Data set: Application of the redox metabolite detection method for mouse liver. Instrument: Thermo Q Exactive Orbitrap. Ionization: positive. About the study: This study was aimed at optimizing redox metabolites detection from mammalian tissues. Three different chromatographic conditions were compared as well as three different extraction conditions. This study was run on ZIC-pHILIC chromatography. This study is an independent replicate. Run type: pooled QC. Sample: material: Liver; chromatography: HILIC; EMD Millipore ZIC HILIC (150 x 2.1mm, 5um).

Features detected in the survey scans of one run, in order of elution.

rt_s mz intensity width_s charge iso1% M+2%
308 141.114 2.5e4 18 - - -
308 319.078 2.4e4 23 - - -
308 189.073 2.3e4 11 - - -
308 145.122 2.3e4 14 - - -
308 111.117 2.2e4 11 - - -
309 148.025 7.1e4 220 - - -
309 832.239 2.9e4 15 - - -
309 496.421 2.8e4 9 - - -
309 901.803 2.8e4 12 - - -
309 169.086 2.7e4 75 - - -
309 223.097 2.6e4 21 - - -
309 74.060 2.5e4 21 - - -
309 185.165 2.4e4 27 - - -
309 195.138 2.4e4 26 - - -
309 297.242 2.3e4 11 - - -
309 657.585 2.1e4 14 - - -
311 177.112 2.9e4 69 - - -
312 362.211 4.6e4 206 - - -
312 122.060 3.2e4 32 - - -
312 139.075 2.7e4 18 - - -
312 127.112 2.7e4 30 - - -
312 760.219 2.7e4 47 - - -
312 112.076 2.3e4 12 - - -
314 369.351 3.0e4 12 - - -
314 300.201 2.4e4 35 - - -
315 220.133 3.8e4 121 - - -
315 200.055 2.9e4 12 - - -
315 157.086 2.0e4 29 - - -
315 150.092 2.0e4 11 - - -
317 138.043 6.3e4 20 - - -
317 405.300 3.2e4 54 - - -
317 227.201 3.1e4 23 - - -
317 124.039 3.0e4 170 - - -
317 251.070 2.9e4 14 - - -
317 180.102 2.7e4 51 - - -
317 388.342 2.6e4 17 - - -
317 87.044 2.3e4 14 - - -
317 806.568 2.3e4 12 - - -
317 81.045 2.0e4 9 - - -
318 364.136 4.2e4 288 - - -
318 333.300 3.6e4 275 - - -
318 425.214 3.0e4 45 - - -
318 452.394 2.9e4 21 - - -
318 249.206 2.6e4 41 - - -
318 274.910 2.2e4 14 - - -
318 121.028 2.2e4 14 - - -
320 404.309 2.3e4 12 - - -
321 180.160 3.5e4 116 - - -
321 238.180 3.3e4 66 - - -
321 228.098 3.3e4 15 - - -
323 410.969 3.1e4 18 - - -
323 164.107 3.0e4 11 - - -
323 601.523 2.7e4 30 - - -
323 96.044 2.6e4 23 - - -
323 304.205 2.5e4 15 - - -
323 164.136 2.2e4 15 - - -
323 194.154 1.9e4 8 - - -
324 200.128 2.8e4 17 - - -
324 189.149 2.2e4 20 - - -
324 527.435 1.9e4 14 - - -
326 74.097 3.2e4 12 - - -
326 99.055 3.2e4 20 - - -
326 796.737 3.1e4 18 - - -
326 159.149 2.6e4 35 - - -
326 496.421 2.4e4 11 - - -
326 293.174 2.3e4 38 - - -
327 624.236 3.1e4 14 - - -
327 173.092 2.4e4 9 - - -
330 494.353 2.4e4 30 - - -
330 907.769 2.3e4 17 - - -
330 212.165 2.2e4 9 - - -
332 216.058 3.6e4 20 - - -
332 317.149 2.5e4 21 - - -
333 176.066 6.3e4 27 - - -
333 378.358 2.8e4 23 - - -
335 185.117 3.7e4 276 - - -
335 228.207 3.5e4 57 - - -
335 906.842 2.1e4 11 - - -
335 91.054 2.1e4 11 - - -
336 449.294 3.1e4 36 - - -
336 180.044 1.8e4 11 - - -
338 416.046 2.4e4 26 - - -
339 217.107 3.4e4 11 - - -
339 196.126 2.7e4 14 - - -
339 316.188 2.6e4 27 - - -
341 665.465 2.6e4 18 - - -
341 332.279 2.4e4 12 - - -
341 284.294 2.3e4 15 - - -
341 157.122 2.0e4 15 - - -
342 191.128 2.9e4 71 - - -
342 875.786 2.6e4 15 - - -
342 183.138 2.6e4 11 - - -
344 244.933 4.7e4 137 - - -
344 448.350 4.4e4 238 - - -
344 336.105 3.3e4 54 - - -
344 522.384 3.2e4 44 - - -
344 277.179 3.0e4 57 - - -
344 163.079 2.9e4 15 - - -
344 274.910 2.8e4 21 - - -
344 241.079 2.7e4 14 - - -
344 439.382 2.6e4 26 - - -
344 361.222 2.4e4 30 - - -
344 222.112 2.4e4 35 - - -
345 204.111 7.1e4 18 - - -
345 198.113 3.4e4 86 - - -
345 129.139 3.4e4 21 - - -
345 806.568 2.7e4 14 - - -
345 832.238 2.7e4 21 - - -
345 293.196 2.6e4 23 - - -
345 476.198 2.6e4 23 - - -
345 346.310 2.2e4 15 - - -
345 258.242 2.1e4 15 - - -
347 360.977 5.1e4 143 - - -
347 685.202 4.8e4 110 - - -
347 337.143 3.1e4 12 - - -
347 212.164 2.2e4 15 - - -
348 145.050 4.6e4 21 - - -
348 362.217 3.8e4 14 - - -
348 128.071 3.0e4 14 - - -
348 96.044 2.7e4 12 - - -
348 262.245 2.5e4 12 - - -
350 410.105 6.2e4 17 - - -
350 181.122 3.0e4 71 - - -
350 135.080 3.0e4 30 - - -
350 259.190 2.9e4 15 - - -
350 388.342 2.6e4 18 - - -
350 404.309 2.5e4 15 - - -
350 624.235 2.4e4 18 - - -
351 202.119 4.8e4 20 - - -
351 126.091 3.4e4 65 - - -
351 551.218 3.2e4 36 - - -
351 138.055 2.8e4 23 - - -
351 159.065 2.8e4 59 - - -
351 473.320 2.7e4 26 - - -
351 117.960 2.5e4 9 - - -
353 85.028 7.6e4 21 - - -
353 204.044 4.4e4 21 - - -
353 509.324 4.2e4 204 - - -
353 251.070 3.5e4 29 - - -
353 170.118 3.0e4 164 - - -
353 304.899 2.9e4 44 - - -
353 452.394 2.7e4 20 - - -
353 81.045 2.5e4 17 - - -
353 164.136 2.4e4 18 - - -
353 252.188 2.2e4 14 - - -
354 186.112 4.1e4 27 - - -
354 174.112 2.8e4 54 - - -
354 234.149 2.5e4 24 - - -
354 106.086 2.5e4 17 - - -
356 224.084 6.4e4 26 - - -
356 204.201 3.5e4 12 - - -
356 158.190 2.7e4 27 - - -
356 111.117 2.4e4 20 - - -
357 559.150 5.5e4 15 - - -
357 123.117 4.6e4 163 - - -
357 205.121 4.4e4 21 - - -
357 294.122 2.9e4 42 - - -
359 225.196 4.2e4 378 - - -
359 127.075 3.3e4 98 - - -
359 183.138 2.6e4 15 - - -
360 413.266 4.5e4 130 - - -
360 357.283 4.0e4 179 - - -
360 217.107 3.3e4 18 - - -
360 483.408 2.0e4 11 - - -
362 118.076 5.3e4 11 - - -
362 118.071 4.7e4 9 - - -
362 494.353 3.2e4 84 - - -
362 249.206 2.8e4 48 - - -
363 118.094 6.5e4 18 - - -
363 118.101 5.8e4 11 - - -
363 309.042 5.7e4 26 - - -
363 761.586 4.4e4 14 - - -
363 236.113 3.8e4 358 - - -
363 240.096 3.7e4 24 - - -
363 752.514 3.5e4 86 - - -
363 270.315 3.3e4 161 - - -
363 364.342 3.2e4 65 - - -
363 473.103 3.2e4 217 - - -
363 169.086 3.1e4 98 - - -
363 166.107 3.0e4 60 - - -
363 333.146 2.8e4 14 - - -
363 230.175 2.8e4 41 - - -
363 256.175 2.6e4 17 - - -
363 444.308 2.6e4 14 - - -
365 197.154 4.0e4 131 - - -
365 439.382 3.9e4 29 - - -
365 490.401 3.4e4 23 - - -
365 277.237 3.3e4 133 - - -
365 372.319 3.1e4 142 - - -
365 344.892 3.0e4 93 - - -
365 288.253 2.9e4 78 - - -
365 238.180 2.9e4 17 - - -
365 229.199 2.8e4 24 - - -
365 187.133 2.4e4 75 - - -
365 189.148 2.1e4 11 - - -
366 234.185 6.5e4 452 - - -
366 186.149 5.0e4 145 - - -
366 377.326 3.2e4 32 - - -
366 236.060 2.9e4 54 - - -
366 175.133 2.9e4 26 - - -
366 488.301 2.8e4 14 - - -
366 185.154 2.8e4 86 - - -
366 510.311 2.7e4 26 - - -
366 229.086 2.6e4 39 - - -
368 372.066 7.2e4 151 - - -
368 176.139 5.4e4 20 - - -
368 118.096 4.6e4 17 - - -
368 234.145 3.4e4 12 - - -
368 405.300 3.3e4 65 - - -
368 654.566 3.2e4 11 - - -
368 425.287 3.1e4 36 - - -
368 293.196 3.0e4 36 - - -
368 284.295 2.8e4 65 - - -
368 88.112 2.7e4 12 - - -
369 140.068 7.0e4 18 - - -
369 171.076 5.4e4 24 - - -
369 251.047 5.1e4 286 - - -
369 334.338 4.9e4 26 - - -
369 239.128 4.1e4 48 - - -
369 425.214 3.5e4 66 - - -
369 179.128 3.1e4 17 - - -
369 177.112 2.9e4 11 - - -
369 123.081 2.8e4 18 - - -
369 665.465 2.7e4 14 - - -
369 143.082 2.7e4 50 - - -
369 191.111 2.3e4 6 - - -
369 275.164 2.0e4 9 - - -
371 549.413 4.3e4 187 - - -
371 557.246 3.0e4 54 - - -
371 154.086 2.9e4 42 - - -
371 878.812 2.6e4 24 - - -
371 213.185 2.5e4 21 - - -
371 96.044 2.2e4 14 - - -
371 158.190 2.1e4 14 - - -
372 489.361 3.6e4 63 - - -
372 233.003 3.5e4 15 - - -
372 408.368 3.4e4 48 - - -
372 249.061 3.1e4 20 - - -
372 178.131 2.5e4 15 - - -
372 222.113 2.4e4 24 - - -
372 174.112 2.3e4 21 - - -
374 129.066 3.7e4 24 - - -
374 759.571 2.8e4 17 - - -
375 322.910 4.7e4 157 - - -
375 102.055 3.3e4 48 - - -
375 760.219 2.8e4 41 - - -
375 930.846 2.5e4 12 - - -
375 317.149 2.3e4 27 - - -
377 173.154 3.6e4 107 - - -
377 329.159 2.6e4 20 - - -
378 782.567 5.3e4 11 - - -
378 200.201 3.4e4 229 - - -
378 212.165 2.9e4 21 - - -
378 251.070 2.7e4 23 - - -
378 483.409 2.7e4 17 - - -
378 156.102 2.3e4 6 - - -
380 155.118 2.6e4 9 - - -
380 275.164 2.5e4 9 - - -
380 91.054 2.4e4 27 - - -
381 129.139 3.7e4 59 - - -
381 904.829 3.2e4 47 - - -
381 153.128 2.7e4 48 - - -
381 270.279 2.4e4 17 - - -
381 133.101 2.2e4 29 - - -
381 665.465 2.2e4 14 - - -
383 476.322 2.9e4 17 - - -
383 128.071 2.7e4 32 - - -
383 220.199 2.5e4 14 - - -
383 832.240 2.5e4 39 - - -
383 316.175 2.2e4 12 - - -
383 212.149 2.1e4 17 - - -
383 198.186 2.0e4 14 - - -
385 252.159 4.3e4 211 - - -
385 338.341 3.8e4 69 - - -
385 300.201 3.3e4 51 - - -
385 159.077 2.9e4 18 - - -
385 96.957 2.8e4 15 - - -
385 354.124 2.5e4 35 - - -
385 250.051 2.4e4 15 - - -
385 233.915 2.2e4 18 - - -
385 267.172 2.1e4 14 - - -
385 441.297 1.9e4 15 - - -
386 221.138 3.3e4 21 - - -
386 135.081 2.3e4 12 - - -
388 181.122 3.0e4 106 - - -
388 191.128 2.5e4 18 - - -
388 101.107 2.1e4 11 - - -
388 208.170 1.9e4 24 - - -
389 838.163 2.5e4 18 - - -
389 180.102 2.4e4 35 - - -
389 294.264 2.0e4 18 - - -
391 186.944 3.0e4 54 - - -
391 410.186 2.1e4 12 - - -
391 218.114 2.0e4 11 - - -
392 362.211 4.5e4 87 - - -
392 473.320 3.5e4 48 - - -
392 111.055 3.5e4 35 - - -
392 144.175 3.2e4 98 - - -
392 141.066 3.1e4 21 - - -
392 201.087 3.1e4 24 - - -
392 187.108 3.0e4 26 - - -
392 112.051 2.6e4 14 - - -
392 196.126 2.4e4 29 - - -
392 288.253 2.3e4 18 - - -
392 232.076 1.7e4 12 - - -
394 346.310 2.8e4 45 - - -
394 238.180 2.7e4 54 - - -
394 173.119 2.7e4 60 - - -
394 416.046 2.2e4 12 - - -
394 551.218 2.1e4 14 - - -
394 305.172 2.1e4 6 - - -
394 213.185 2.0e4 12 - - -
395 244.093 2.7e4 14 - - -
395 183.138 2.1e4 20 - - -
395 153.132 1.9e4 15 - - -
397 294.206 2.4e4 14 - - -
397 292.284 2.4e4 12 - - -
398 157.122 3.0e4 47 - - -
398 205.118 2.5e4 18 - - -
398 227.201 2.4e4 51 - - -
398 616.478 2.2e4 14 - - -
398 156.077 2.0e4 12 - - -
398 616.176 1.7e4 12 - - -
400 174.998 5.0e4 27 - - -
400 686.200 2.6e4 41 - - -
400 157.086 2.5e4 18 - - -
400 196.980 2.5e4 20 - - -
400 82.014 2.4e4 24 - - -
401 191.111 2.2e4 15 - - -
403 261.144 4.4e4 20 - - -
403 268.893 2.7e4 18 - - -
403 203.956 2.1e4 23 - - -
404 123.081 3.3e4 137 - - -
404 214.192 3.3e4 59 - - -
404 254.175 1.8e4 17 - - -
406 140.959 3.1e4 18 - - -
406 464.144 2.6e4 41 - - -
406 187.133 2.6e4 66 - - -
406 340.268 2.5e4 29 - - -
406 220.199 2.3e4 9 - - -
406 476.199 2.2e4 15 - - -
406 122.096 2.2e4 17 - - -
406 436.304 2.1e4 33 - - -
407 282.120 4.6e4 14 - - -
407 188.129 4.1e4 42 - - -
407 612.182 3.2e4 192 - - -
407 91.054 2.8e4 18 - - -
407 539.163 2.7e4 11 - - -
407 557.246 2.6e4 23 - - -
407 137.096 2.4e4 30 - - -
407 483.409 2.3e4 12 - - -
407 213.149 2.1e4 15 - - -
407 422.869 2.1e4 12 - - -
407 510.312 1.9e4 18 - - -
409 175.023 6.7e4 12 - - -
409 537.355 4.3e4 178 - - -
409 197.005 3.9e4 18 - - -
409 251.070 2.8e4 62 - - -
409 218.987 2.6e4 14 - - -
409 120.044 2.5e4 11 - - -
409 177.112 2.3e4 35 - - -
409 156.102 2.1e4 33 - - -
410 131.118 2.2e4 14 - - -
410 224.186 2.1e4 29 - - -
412 135.081 2.7e4 41 - - -
412 294.122 2.7e4 36 - - -
412 244.079 2.4e4 15 - - -
412 496.421 2.4e4 15 - - -
412 267.172 2.3e4 6 - - -
412 262.144 2.1e4 9 - - -
413 665.466 3.5e4 29 - - -
413 336.105 3.3e4 56 - - -
413 179.128 2.5e4 27 - - -
413 377.326 1.8e4 14 - - -
415 148.097 7.0e4 24 - - -
415 302.160 5.8e4 20 - - -
415 806.568 3.2e4 15 - - -
415 284.331 3.0e4 41 - - -
415 229.199 2.9e4 12 - - -
415 452.394 2.7e4 92 - - -
415 158.045 2.2e4 14 - - -
415 600.468 2.2e4 29 - - -
415 87.044 2.2e4 30 - - -
415 254.994 2.2e4 12 - - -
415 354.124 2.0e4 9 - - -
416 127.050 5.8e4 20 - - -
416 304.102 4.4e4 17 - - -
416 175.071 3.8e4 20 - - -
416 160.097 3.3e4 20 - - -
416 154.086 2.6e4 68 - - -
416 333.146 2.3e4 20 - - -
418 221.074 2.7e4 44 - - -
418 444.405 1.8e4 15 - - -
419 131.086 2.9e4 26 - - -
419 221.138 2.9e4 57 - - -
419 213.185 2.5e4 29 - - -
419 256.175 2.2e4 50 - - -
421 156.150 3.9e4 32 - - -
421 277.180 3.2e4 47 - - -
421 354.285 2.7e4 29 - - -
